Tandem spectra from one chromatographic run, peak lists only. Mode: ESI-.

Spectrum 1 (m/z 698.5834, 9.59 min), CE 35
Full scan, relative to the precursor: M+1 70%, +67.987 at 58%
85.881 <38.4>, 406.990 <42.3>, 425.368 <36.1>, 631.080 <51.2>, 662.612 <100.0>, 689.656 <41.1>

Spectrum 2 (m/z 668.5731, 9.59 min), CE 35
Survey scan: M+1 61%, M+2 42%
108.056 <34.5>, 115.029 <37.7>, 132.850 <37.9>, 176.077 <38.8>, 238.226 <36.2>, 290.736 <49.7>, 299.260 <45.9>, 317.827 <35.9>, 401.021 <43.6>, 432.471 <38.2>, 478.730 <40.7>, 624.592 <100.0>

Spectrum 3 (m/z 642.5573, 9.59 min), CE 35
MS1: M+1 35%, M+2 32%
96.041 <14.1>, 106.036 <15.0>, 150.849 <15.1>, 158.205 <14.9>, 193.953 <17.3>, 200.153 <20.1>, 340.300 <16.1>, 453.165 <15.9>, 463.273 <27.4>, 464.274 <100.0>, 505.319 <19.5>, 506.321 <76.4>, 596.370 <64.3>

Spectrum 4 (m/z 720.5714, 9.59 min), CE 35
112.985 <33.7>, 114.122 <19.8>, 224.273 <19.2>, 241.885 <20.9>, 268.720 <20.0>, 287.793 <22.8>, 288.198 <21.3>, 288.313 <20.2>, 366.762 <20.0>, 393.330 <19.7>, 492.278 <23.1>, 628.526 <54.9>, 674.564 <100.0>, 684.904 <22.5>

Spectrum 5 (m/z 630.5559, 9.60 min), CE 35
152.022 <85.1>, 183.890 <82.2>, 278.029 <100.0>, 285.081 <77.0>, 456.493 <75.5>

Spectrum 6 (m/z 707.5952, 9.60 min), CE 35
103.079 <6.2>, 112.038 <5.0>, 275.137 <6.6>, 336.296 <6.1>, 669.626 <100.0>, 671.632 <15.7>, 707.600 <55.9>

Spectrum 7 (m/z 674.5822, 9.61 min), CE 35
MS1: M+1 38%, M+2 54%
164.927 <33.0>, 242.901 <31.2>, 269.943 <27.6>, 364.079 <32.9>, 495.454 <29.2>, 540.347 <28.6>, 633.388 <29.0>, 674.578 <100.0>

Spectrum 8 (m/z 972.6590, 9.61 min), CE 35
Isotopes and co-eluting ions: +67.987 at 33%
120.940 <9.8>, 122.932 <11.3>, 172.206 <11.4>, 215.130 <15.0>, 249.137 <14.3>, 470.775 <17.2>, 776.550 <18.2>, 777.550 <40.4>, 795.561 <100.0>, 909.646 <38.6>

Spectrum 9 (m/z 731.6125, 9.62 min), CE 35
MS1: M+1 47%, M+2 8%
96.065 <9.3>, 105.897 <9.8>, 128.969 <7.6>, 140.834 <9.4>, 261.133 <9.4>, 441.126 <8.5>, 462.289 <43.8>, 463.290 <55.8>, 518.851 <8.5>, 525.247 <8.5>, 552.338 <23.4>, 553.341 <72.4>, 558.414 <11.9>, 559.416 <54.2>, 594.383 <14.4>, 595.388 <46.5>, 647.159 <8.4>, 685.438 <100.0>

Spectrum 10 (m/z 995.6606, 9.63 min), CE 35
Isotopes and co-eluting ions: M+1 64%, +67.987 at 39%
112.985 <100.0>, 118.923 <33.6>, 119.098 <26.7>, 121.911 <27.3>, 138.972 <35.2>, 239.897 <39.1>, 598.447 <66.8>, 635.887 <46.4>, 637.211 <53.8>, 642.018 <47.3>, 672.533 <52.5>, 815.648 <54.7>

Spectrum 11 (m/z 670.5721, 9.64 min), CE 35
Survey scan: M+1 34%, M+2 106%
152.901 <79.1>, 223.913 <96.7>, 324.110 <89.5>, 453.336 <99.1>, 470.699 <100.0>

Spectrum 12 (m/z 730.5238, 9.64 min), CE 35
88.934 <3.2>, 158.976 <6.7>, 184.043 <3.3>, 213.128 <3.2>, 242.864 <3.6>, 257.154 <4.8>, 261.132 <11.9>, 375.240 <5.2>, 408.047 <4.6>, 462.288 <58.0>, 480.298 <8.3>, 552.338 <58.2>, 558.413 <100.0>, 579.222 <3.4>, 591.596 <3.3>, 594.385 <34.7>, 684.436 <68.6>, 730.530 <44.1>

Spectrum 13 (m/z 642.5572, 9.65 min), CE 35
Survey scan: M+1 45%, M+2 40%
97.973 <16.0>, 106.079 <17.6>, 343.834 <17.3>, 398.292 <15.4>, 417.153 <16.7>, 463.272 <24.5>, 464.274 <96.6>, 506.320 <61.5>, 596.370 <100.0>, 596.584 <23.2>, 627.938 <17.2>

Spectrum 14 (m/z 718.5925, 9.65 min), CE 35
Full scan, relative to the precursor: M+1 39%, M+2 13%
112.986 <49.3>, 201.130 <22.3>, 234.039 <23.1>, 343.940 <25.0>, 628.525 <41.3>, 674.563 <100.0>

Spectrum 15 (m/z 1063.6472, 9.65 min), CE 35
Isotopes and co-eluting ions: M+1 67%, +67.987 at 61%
112.985 <100.0>, 118.076 <62.0>, 124.961 <53.3>, 195.815 <71.3>, 305.832 <89.1>, 398.995 <83.0>, 540.064 <87.8>, 1046.566 <84.6>, 1059.723 <86.1>

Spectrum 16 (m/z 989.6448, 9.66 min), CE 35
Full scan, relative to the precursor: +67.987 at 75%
110.096 <17.2>, 122.069 <19.5>, 134.863 <25.2>, 155.120 <22.9>, 160.878 <22.7>, 162.971 <24.1>, 174.956 <49.8>, 255.905 <29.2>, 286.323 <26.6>, 354.429 <25.8>, 356.975 <30.1>, 437.207 <27.2>, 488.179 <27.3>, 684.806 <30.1>, 724.571 <28.8>, 834.690 <32.1>, 941.812 <31.1>, 943.780 <100.0>

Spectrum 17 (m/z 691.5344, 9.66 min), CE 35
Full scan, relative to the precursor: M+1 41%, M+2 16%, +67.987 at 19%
83.982 <2.0>, 112.115 <2.0>, 132.136 <1.9>, 152.084 <1.8>, 189.103 <1.9>, 328.924 <1.9>, 357.345 <2.2>, 391.232 <2.2>, 610.512 <3.3>, 627.515 <2.0>, 628.520 <74.0>, 645.526 <2.4>, 646.397 <2.6>, 646.531 <100.0>, 646.606 <7.0>

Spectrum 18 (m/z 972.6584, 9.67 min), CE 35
107.131 <7.8>, 156.150 <12.5>, 168.103 <14.0>, 271.996 <14.4>, 460.224 <14.6>, 647.545 <15.9>, 777.549 <37.0>, 794.557 <15.6>, 795.560 <100.0>, 909.645 <19.2>

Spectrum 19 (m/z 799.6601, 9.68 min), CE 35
104.028 <35.3>, 260.747 <45.1>, 387.720 <57.7>, 753.502 <100.0>

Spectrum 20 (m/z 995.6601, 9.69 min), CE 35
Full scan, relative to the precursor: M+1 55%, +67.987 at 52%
104.876 <25.9>, 108.145 <26.0>, 112.985 <100.0>, 154.155 <39.2>, 154.986 <37.0>, 422.743 <42.7>, 461.509 <44.8>, 589.122 <43.0>, 606.029 <48.3>, 630.677 <44.0>, 654.833 <49.9>, 773.462 <51.4>, 799.666 <79.7>, 833.359 <49.9>, 842.776 <56.7>, 860.788 <45.4>, 953.532 <53.6>

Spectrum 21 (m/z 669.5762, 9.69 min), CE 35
196.854 <92.9>, 224.133 <81.2>, 236.128 <91.9>, 248.228 <87.6>, 253.079 <100.0>, 359.345 <78.3>, 435.152 <93.0>, 549.154 <93.3>, 554.156 <98.1>

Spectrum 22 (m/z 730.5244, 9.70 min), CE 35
176.228 <5.3>, 204.864 <4.9>, 261.131 <6.1>, 375.240 <18.2>, 447.280 <9.4>, 462.288 <100.0>, 489.326 <7.4>, 494.000 <5.4>, 515.602 <5.8>, 525.095 <5.5>, 541.386 <5.2>, 552.338 <79.5>, 554.318 <6.8>, 558.412 <65.0>, 594.385 <63.7>, 684.436 <80.2>, 713.443 <5.1>, 717.191 <5.6>

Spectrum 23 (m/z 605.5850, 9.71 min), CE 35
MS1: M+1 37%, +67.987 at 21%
96.931 <3.5>, 100.933 <8.1>, 115.920 <6.1>, 144.927 <3.3>, 158.974 <11.5>, 199.169 <10.1>, 227.200 <51.9>, 255.231 <7.0>, 266.152 <3.2>, 510.321 <3.4>, 558.408 <26.0>, 605.585 <100.0>

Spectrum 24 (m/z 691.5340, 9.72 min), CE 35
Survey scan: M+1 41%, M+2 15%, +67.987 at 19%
112.970 <1.9>, 141.880 <1.8>, 233.989 <1.8>, 388.350 <1.8>, 390.371 <2.2>, 392.234 <2.1>, 409.256 <1.9>, 610.511 <2.7>, 628.520 <73.8>, 634.649 <2.0>, 645.524 <2.7>, 646.531 <100.0>, 646.602 <3.5>

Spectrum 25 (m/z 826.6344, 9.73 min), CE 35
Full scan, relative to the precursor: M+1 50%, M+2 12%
95.084 <20.2>, 112.985 <100.0>, 114.102 <27.3>, 119.939 <36.5>, 135.967 <33.0>, 136.842 <29.2>, 150.021 <29.3>, 150.127 <31.2>, 154.177 <31.2>, 257.722 <35.7>, 309.006 <35.4>, 422.695 <44.2>, 436.761 <43.8>, 648.337 <51.3>, 780.538 <97.7>

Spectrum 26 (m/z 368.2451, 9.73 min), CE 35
77.998 <22.0>, 113.035 <22.3>, 161.196 <19.0>, 199.044 <24.4>, 224.076 <33.0>, 268.066 <28.8>, 296.097 <47.1>, 298.881 <21.3>, 322.683 <22.1>, 324.092 <100.0>, 339.039 <21.9>, 352.422 <20.9>

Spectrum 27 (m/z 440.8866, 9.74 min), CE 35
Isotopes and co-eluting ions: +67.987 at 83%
142.832 <10.9>, 146.960 <34.5>, 174.955 <100.0>, 183.216 <13.7>, 203.083 <10.7>, 247.930 <11.7>, 282.995 <11.3>, 304.913 <92.1>, 315.712 <13.9>

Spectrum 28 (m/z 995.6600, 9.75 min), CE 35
109.028 <56.3>, 122.090 <61.7>, 181.877 <90.9>, 260.707 <94.3>, 302.780 <94.4>, 343.870 <96.1>, 465.803 <100.0>, 473.890 <89.5>, 677.324 <95.1>

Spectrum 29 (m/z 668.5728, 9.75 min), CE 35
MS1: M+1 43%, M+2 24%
97.081 <60.8>, 112.985 <100.0>, 128.919 <64.3>, 383.035 <71.9>

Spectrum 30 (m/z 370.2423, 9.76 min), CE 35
82.878 <25.3>, 112.985 <100.0>, 122.086 <28.9>, 122.093 <26.8>, 128.149 <27.8>, 160.873 <26.8>, 174.049 <30.0>, 176.147 <26.5>, 206.186 <28.4>

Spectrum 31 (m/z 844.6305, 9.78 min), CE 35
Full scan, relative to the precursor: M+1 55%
122.081 <64.2>, 122.091 <81.0>, 129.152 <64.1>, 133.834 <82.8>, 158.002 <85.7>, 162.188 <89.4>, 169.906 <88.6>, 261.840 <77.7>, 309.788 <99.1>, 328.742 <96.6>, 552.331 <97.5>, 584.293 <95.0>, 646.893 <100.0>

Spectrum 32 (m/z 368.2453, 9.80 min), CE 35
111.841 <28.1>, 156.998 <30.9>, 168.058 <36.8>, 208.789 <32.9>, 224.076 <75.3>, 296.096 <55.6>, 324.091 <100.0>

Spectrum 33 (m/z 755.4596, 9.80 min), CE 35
101.938 <6.7>, 103.092 <6.6>, 112.129 <6.3>, 122.166 <10.8>, 131.166 <8.3>, 184.927 <11.7>, 215.889 <9.5>, 234.882 <12.5>, 294.253 <11.3>, 296.882 <10.7>, 374.254 <10.1>, 510.545 <11.5>, 577.357 <83.9>, 619.404 <61.4>, 706.778 <12.0>, 709.455 <100.0>, 709.653 <23.9>

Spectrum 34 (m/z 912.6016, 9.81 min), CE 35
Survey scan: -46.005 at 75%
122.148 <3.9>, 310.688 <4.6>, 349.187 <4.4>, 350.902 <4.0>, 554.142 <4.4>, 776.549 <22.1>, 850.565 <5.3>, 866.596 <100.0>

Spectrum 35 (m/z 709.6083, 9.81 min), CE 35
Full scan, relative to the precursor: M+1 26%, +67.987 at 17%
107.059 <44.0>, 112.982 <49.7>, 112.985 <100.0>, 122.060 <66.9>, 149.919 <46.9>, 222.020 <49.8>, 268.708 <45.5>, 384.322 <57.9>, 403.137 <60.7>, 481.692 <64.2>, 504.277 <52.0>, 509.277 <48.7>, 701.281 <51.9>, 709.608 <62.8>

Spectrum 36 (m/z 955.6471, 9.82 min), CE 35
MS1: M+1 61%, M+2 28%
101.069 <2.8>, 110.919 <4.4>, 114.884 <4.5>, 118.957 <3.4>, 135.880 <3.8>, 145.179 <4.3>, 162.871 <4.6>, 334.247 <4.7>, 674.871 <5.2>, 759.520 <6.8>, 776.545 <6.4>, 777.543 <33.8>, 819.582 <17.7>, 909.645 <100.0>

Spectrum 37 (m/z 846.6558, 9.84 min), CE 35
108.894 <11.1>, 122.125 <13.5>, 139.988 <15.3>, 144.826 <13.0>, 161.899 <13.5>, 172.987 <16.0>, 203.895 <14.4>, 217.859 <14.8>, 280.286 <14.6>, 286.053 <16.0>, 295.281 <16.5>, 497.092 <17.5>, 658.097 <18.3>, 659.240 <17.2>, 674.181 <19.2>, 808.442 <17.4>, 846.656 <100.0>

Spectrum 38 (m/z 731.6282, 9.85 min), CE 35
84.009 <17.2>, 385.097 <7.2>, 390.375 <11.1>, 462.287 <26.7>, 463.290 <59.4>, 471.484 <8.6>, 552.335 <12.4>, 553.342 <53.5>, 595.388 <34.5>, 595.478 <7.4>, 646.612 <12.8>, 685.437 <100.0>, 685.648 <23.7>

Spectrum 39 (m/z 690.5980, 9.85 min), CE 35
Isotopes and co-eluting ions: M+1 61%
106.048 <74.9>, 150.992 <66.6>, 154.166 <70.4>, 206.054 <71.0>, 290.286 <73.4>, 295.090 <73.1>, 359.986 <69.3>, 401.185 <69.5>, 462.657 <76.2>, 462.927 <77.7>, 521.899 <81.7>, 538.135 <80.3>, 614.585 <100.0>, 690.596 <96.9>

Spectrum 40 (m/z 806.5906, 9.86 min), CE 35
100.933 <10.7>, 115.920 <5.2>, 158.974 <10.9>, 610.509 <2.9>, 627.518 <24.1>, 628.520 <100.0>, 682.832 <1.1>, 730.568 <1.0>, 742.605 <2.7>, 760.617 <58.0>

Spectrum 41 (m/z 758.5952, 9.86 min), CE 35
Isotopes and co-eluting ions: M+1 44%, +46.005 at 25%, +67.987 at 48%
93.928 <8.3>, 94.021 <7.3>, 97.900 <9.2>, 110.975 <100.0>, 122.072 <13.6>, 122.076 <14.4>, 144.940 <13.1>, 186.205 <15.5>, 206.762 <14.7>, 238.111 <17.6>, 374.291 <19.8>, 427.872 <16.4>, 541.899 <20.1>, 580.358 <31.3>, 710.531 <20.4>, 712.452 <35.8>

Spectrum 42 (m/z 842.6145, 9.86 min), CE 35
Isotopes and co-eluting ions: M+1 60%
98.036 <6.6>, 100.933 <75.4>, 112.985 <9.4>, 115.920 <50.5>, 122.064 <11.5>, 158.974 <83.9>, 160.915 <13.5>, 240.871 <12.4>, 314.154 <16.1>, 390.026 <14.6>, 423.494 <14.2>, 449.293 <16.0>, 566.610 <15.4>, 607.146 <13.5>, 778.546 <21.0>, 796.560 <100.0>, 814.102 <14.5>

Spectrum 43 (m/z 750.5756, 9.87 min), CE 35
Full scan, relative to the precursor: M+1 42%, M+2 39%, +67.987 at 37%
93.958 <42.3>, 102.956 <95.9>, 110.987 <57.2>, 123.989 <64.1>, 147.905 <70.0>, 161.112 <66.6>, 189.993 <69.4>, 191.081 <91.9>, 247.891 <73.4>, 256.020 <75.3>, 306.829 <100.0>, 307.272 <91.9>, 340.700 <94.7>

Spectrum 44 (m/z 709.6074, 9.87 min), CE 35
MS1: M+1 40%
107.138 <28.9>, 112.985 <23.5>, 122.135 <24.0>, 134.074 <20.8>, 172.123 <23.8>, 215.795 <25.8>, 225.250 <21.4>, 355.079 <22.8>, 414.141 <21.6>, 513.387 <28.0>, 663.617 <100.0>, 709.615 <28.8>

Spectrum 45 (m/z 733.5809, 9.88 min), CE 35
87.875 <6.3>, 107.941 <8.6>, 112.985 <100.0>, 122.121 <8.8>, 124.150 <10.6>, 143.047 <11.0>, 160.827 <10.9>, 328.238 <14.6>, 354.281 <19.8>, 364.874 <13.5>, 416.042 <14.6>, 520.510 <15.8>, 628.521 <40.8>, 668.458 <14.9>, 688.578 <56.2>

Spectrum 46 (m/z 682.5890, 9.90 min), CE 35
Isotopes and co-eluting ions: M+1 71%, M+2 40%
89.919 <7.6>, 186.800 <7.0>, 255.232 <22.4>, 267.231 <29.3>, 278.727 <7.0>, 337.346 <100.0>, 365.341 <15.0>, 382.366 <13.2>, 383.351 <57.6>, 390.063 <7.1>, 408.380 <8.2>, 426.393 <38.6>, 435.268 <6.9>, 437.340 <7.2>, 438.392 <39.0>, 465.474 <7.6>, 516.618 <6.8>, 522.523 <7.0>

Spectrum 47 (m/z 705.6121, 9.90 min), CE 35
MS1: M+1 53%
100.868 <100.0>, 103.110 <90.6>, 104.953 <81.7>, 274.305 <88.4>, 375.416 <87.3>

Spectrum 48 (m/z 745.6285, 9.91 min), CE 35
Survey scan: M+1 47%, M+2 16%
117.012 <64.7>, 241.233 <83.3>, 585.333 <78.8>, 616.881 <100.0>

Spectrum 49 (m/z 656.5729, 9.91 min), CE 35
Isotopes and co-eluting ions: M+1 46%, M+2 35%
90.045 <24.0>, 111.864 <25.2>, 112.985 <39.7>, 142.923 <22.1>, 470.430 <24.2>, 478.184 <32.1>, 566.922 <26.1>, 616.225 <25.5>, 656.574 <100.0>

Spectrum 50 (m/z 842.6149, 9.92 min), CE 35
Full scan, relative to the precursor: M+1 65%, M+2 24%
90.892 <3.1>, 100.933 <72.9>, 115.920 <41.9>, 116.046 <4.0>, 117.034 <4.1>, 122.159 <5.6>, 128.171 <4.9>, 158.974 <100.0>, 229.258 <5.5>, 257.174 <5.5>, 295.887 <6.6>, 366.256 <5.4>, 484.242 <6.2>, 706.496 <15.6>, 750.603 <9.6>, 778.548 <14.9>, 796.558 <51.3>

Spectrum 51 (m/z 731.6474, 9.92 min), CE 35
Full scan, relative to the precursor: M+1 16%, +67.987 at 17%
337.347 <3.9>, 338.352 <7.9>, 339.355 <5.0>, 384.356 <3.9>, 385.360 <7.9>, 428.403 <2.6>, 429.403 <2.6>, 462.288 <4.0>, 463.290 <11.8>, 552.338 <5.1>, 553.340 <12.5>, 594.384 <2.4>, 595.387 <11.1>, 683.641 <9.9>, 684.644 <7.0>, 685.438 <24.8>, 685.647 <100.0>, 695.640 <2.6>

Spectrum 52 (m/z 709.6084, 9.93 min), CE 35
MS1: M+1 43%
112.985 <31.2>, 131.059 <21.2>, 167.850 <20.7>, 214.127 <24.1>, 277.250 <24.2>, 405.268 <22.8>, 537.177 <23.9>, 600.793 <22.2>, 619.566 <35.8>, 663.616 <100.0>

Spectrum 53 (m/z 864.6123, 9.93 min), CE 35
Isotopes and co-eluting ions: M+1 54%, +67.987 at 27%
92.990 <3.3>, 107.982 <4.5>, 110.014 <3.9>, 112.985 <100.0>, 122.074 <4.5>, 122.096 <4.5>, 128.926 <5.4>, 151.127 <6.4>, 156.049 <7.1>, 180.972 <21.5>, 209.754 <5.8>, 266.173 <7.9>, 512.513 <6.6>, 818.760 <9.8>

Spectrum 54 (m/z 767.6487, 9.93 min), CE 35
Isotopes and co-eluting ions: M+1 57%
97.128 <4.0>, 112.930 <4.9>, 118.060 <4.9>, 122.106 <5.8>, 140.007 <5.2>, 170.011 <6.0>, 176.809 <6.4>, 237.964 <6.8>, 287.993 <7.1>, 310.793 <8.2>, 337.346 <17.7>, 426.396 <9.1>, 526.512 <6.9>, 631.525 <16.0>, 682.633 <100.0>, 695.385 <7.6>, 721.577 <15.0>, 734.856 <8.2>

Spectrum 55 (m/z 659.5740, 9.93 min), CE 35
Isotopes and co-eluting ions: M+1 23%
88.862 <8.7>, 228.795 <7.2>, 375.237 <9.3>, 463.285 <10.6>, 480.296 <48.8>, 481.298 <100.0>, 595.381 <10.1>, 613.394 <83.9>

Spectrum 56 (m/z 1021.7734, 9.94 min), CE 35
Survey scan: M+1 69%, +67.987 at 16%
101.024 <4.4>, 110.105 <2.5>, 113.866 <2.5>, 116.944 <2.6>, 120.047 <2.8>, 131.077 <2.9>, 133.833 <3.1>, 135.151 <2.9>, 152.901 <3.2>, 164.148 <3.1>, 185.971 <3.4>, 208.823 <3.6>, 221.065 <7.0>, 255.805 <3.9>, 641.571 <4.7>, 813.716 <4.6>, 816.026 <5.2>, 975.767 <100.0>

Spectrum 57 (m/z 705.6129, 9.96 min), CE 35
110.870 <74.9>, 117.125 <87.1>, 161.197 <80.5>, 200.152 <84.0>, 320.093 <80.2>, 386.297 <72.2>, 409.960 <100.0>, 462.303 <83.1>, 554.618 <99.3>, 633.422 <92.4>, 702.337 <90.7>

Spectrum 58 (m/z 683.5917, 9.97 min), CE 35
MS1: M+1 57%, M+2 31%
134.916 <4.6>, 189.962 <5.4>, 190.173 <4.7>, 255.302 <5.4>, 345.195 <4.3>, 395.183 <4.8>, 505.318 <100.0>, 637.416 <45.2>

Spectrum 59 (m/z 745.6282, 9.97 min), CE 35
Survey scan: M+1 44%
92.869 <38.0>, 97.073 <38.7>, 104.868 <43.5>, 125.912 <57.0>, 130.939 <67.2>, 146.005 <66.4>, 291.104 <85.2>, 490.080 <100.0>, 580.624 <93.5>, 612.434 <93.3>, 686.409 <98.8>

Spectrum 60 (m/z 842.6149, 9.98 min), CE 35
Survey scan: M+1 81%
90.937 <8.6>, 98.991 <10.2>, 100.933 <20.8>, 109.903 <11.2>, 119.128 <12.9>, 129.031 <14.0>, 136.824 <13.4>, 140.882 <13.3>, 158.975 <32.4>, 223.998 <17.3>, 237.048 <17.2>, 254.284 <20.1>, 269.766 <17.3>, 529.188 <21.5>, 720.281 <21.3>, 761.161 <21.4>, 778.547 <53.2>, 796.560 <100.0>

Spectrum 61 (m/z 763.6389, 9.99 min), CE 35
118.050 <1.2>, 402.320 <2.2>, 403.324 <1.7>, 609.508 <3.1>, 627.517 <100.0>, 645.529 <1.7>, 699.556 <2.8>, 701.536 <7.4>, 717.567 <49.0>, 727.661 <13.4>, 763.635 <1.6>

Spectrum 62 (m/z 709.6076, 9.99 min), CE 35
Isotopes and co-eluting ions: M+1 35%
109.890 <75.0>, 112.985 <84.7>, 116.841 <80.0>, 255.066 <75.1>, 264.100 <76.3>, 270.883 <93.0>, 304.047 <100.0>, 304.066 <94.2>, 498.492 <86.4>, 516.953 <92.4>, 541.664 <86.4>, 577.571 <87.1>, 602.271 <99.7>, 687.316 <84.1>

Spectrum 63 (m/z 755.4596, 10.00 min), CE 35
89.052 <3.3>, 90.106 <3.6>, 91.882 <3.6>, 108.032 <4.6>, 108.057 <4.1>, 122.024 <5.0>, 122.165 <6.8>, 147.832 <5.7>, 176.082 <6.7>, 201.783 <6.5>, 577.358 <82.5>, 600.264 <6.4>, 619.405 <28.1>, 643.536 <9.6>, 709.454 <100.0>, 749.479 <7.1>

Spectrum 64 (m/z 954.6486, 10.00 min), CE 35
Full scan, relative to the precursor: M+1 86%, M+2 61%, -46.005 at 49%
108.851 <3.3>, 140.115 <3.6>, 147.813 <3.5>, 213.977 <3.9>, 283.971 <4.6>, 297.099 <4.5>, 383.289 <4.6>, 440.484 <4.4>, 450.422 <4.5>, 456.420 <4.5>, 529.770 <4.5>, 570.307 <5.0>, 687.487 <6.9>, 777.542 <30.2>, 819.581 <15.0>, 823.016 <4.6>, 909.646 <100.0>, 909.748 <5.9>

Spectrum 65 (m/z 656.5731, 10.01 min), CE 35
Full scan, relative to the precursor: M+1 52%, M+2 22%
112.985 <100.0>, 211.948 <78.0>, 212.061 <73.1>, 276.013 <73.4>, 286.843 <80.4>, 386.816 <69.2>, 544.206 <71.8>

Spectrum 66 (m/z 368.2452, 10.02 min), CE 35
61.054 <30.7>, 82.937 <32.0>, 86.045 <36.6>, 104.112 <35.7>, 224.076 <100.0>, 251.998 <29.8>, 296.097 <51.3>, 324.092 <98.3>

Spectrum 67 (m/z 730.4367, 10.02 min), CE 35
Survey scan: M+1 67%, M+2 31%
91.057 <7.5>, 148.994 <8.3>, 186.799 <9.8>, 307.905 <8.5>, 462.287 <27.8>, 463.289 <48.6>, 552.338 <23.9>, 553.340 <57.8>, 595.388 <37.1>, 685.437 <100.0>

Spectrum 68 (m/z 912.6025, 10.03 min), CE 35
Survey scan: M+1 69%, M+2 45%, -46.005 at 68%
119.103 <2.9>, 120.993 <3.3>, 133.912 <3.2>, 199.026 <3.9>, 228.140 <4.3>, 257.922 <3.7>, 258.205 <3.6>, 281.322 <4.3>, 329.208 <4.0>, 345.118 <4.0>, 356.787 <4.7>, 425.950 <5.5>, 494.170 <3.8>, 672.326 <4.4>, 727.501 <6.1>, 776.545 <18.4>, 866.596 <100.0>

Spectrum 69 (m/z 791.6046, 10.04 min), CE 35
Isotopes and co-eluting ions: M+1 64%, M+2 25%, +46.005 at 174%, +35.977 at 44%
101.000 <6.8>, 123.989 <8.3>, 137.833 <8.0>, 161.847 <9.2>, 371.271 <10.2>, 383.920 <14.4>, 413.199 <11.5>, 611.231 <11.6>, 627.520 <16.7>, 655.549 <100.0>, 681.367 <13.2>, 699.557 <15.3>, 716.931 <12.8>, 745.403 <35.2>, 745.599 <76.1>

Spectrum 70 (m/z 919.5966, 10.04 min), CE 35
100.933 <4.0>, 115.920 <3.6>, 121.994 <1.7>, 126.833 <1.7>, 144.861 <1.7>, 158.975 <3.8>, 162.013 <1.7>, 225.109 <1.8>, 231.003 <1.9>, 412.021 <2.4>, 484.047 <2.4>, 602.259 <2.7>, 609.504 <3.1>, 627.518 <2.7>, 741.604 <100.0>, 741.682 <3.9>, 748.772 <2.5>, 873.699 <44.4>

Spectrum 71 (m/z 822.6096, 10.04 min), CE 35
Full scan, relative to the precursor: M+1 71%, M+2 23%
112.142 <49.5>, 112.985 <53.7>, 115.915 <53.9>, 247.918 <88.2>, 252.025 <100.0>, 395.077 <83.0>

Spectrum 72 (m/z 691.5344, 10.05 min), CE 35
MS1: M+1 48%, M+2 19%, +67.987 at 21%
94.897 <2.1>, 118.094 <1.9>, 121.859 <2.0>, 130.035 <2.0>, 257.215 <2.3>, 344.699 <2.0>, 392.386 <5.9>, 434.012 <2.5>, 509.399 <2.1>, 550.926 <2.5>, 628.520 <76.7>, 639.973 <2.6>, 646.531 <100.0>, 646.610 <23.8>

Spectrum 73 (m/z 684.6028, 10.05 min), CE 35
112.985 <33.6>, 118.111 <9.2>, 122.152 <9.1>, 130.990 <10.8>, 174.957 <8.1>, 176.912 <9.6>, 202.970 <8.0>, 206.198 <8.5>, 438.416 <10.0>, 505.318 <30.4>, 506.320 <100.0>, 638.417 <41.8>

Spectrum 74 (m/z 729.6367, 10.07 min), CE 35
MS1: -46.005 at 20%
84.984 <21.9>, 122.164 <23.2>, 135.017 <18.7>, 204.221 <20.2>, 207.180 <23.8>, 228.130 <28.4>, 238.163 <20.6>, 250.102 <23.2>, 363.690 <26.3>, 539.801 <22.2>, 683.640 <100.0>

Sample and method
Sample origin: Homo sapiens
MS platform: Obitrap ID-X Tribrid
Study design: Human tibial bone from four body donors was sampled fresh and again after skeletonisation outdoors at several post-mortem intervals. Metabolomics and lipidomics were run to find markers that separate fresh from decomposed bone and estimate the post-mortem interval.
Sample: time: 219 days post-mortem; clinical group: deceased body donor; material: tibial bone; decomposition stage: Skeletonised; method: HILIC, negative ESI, metabolomics
Title: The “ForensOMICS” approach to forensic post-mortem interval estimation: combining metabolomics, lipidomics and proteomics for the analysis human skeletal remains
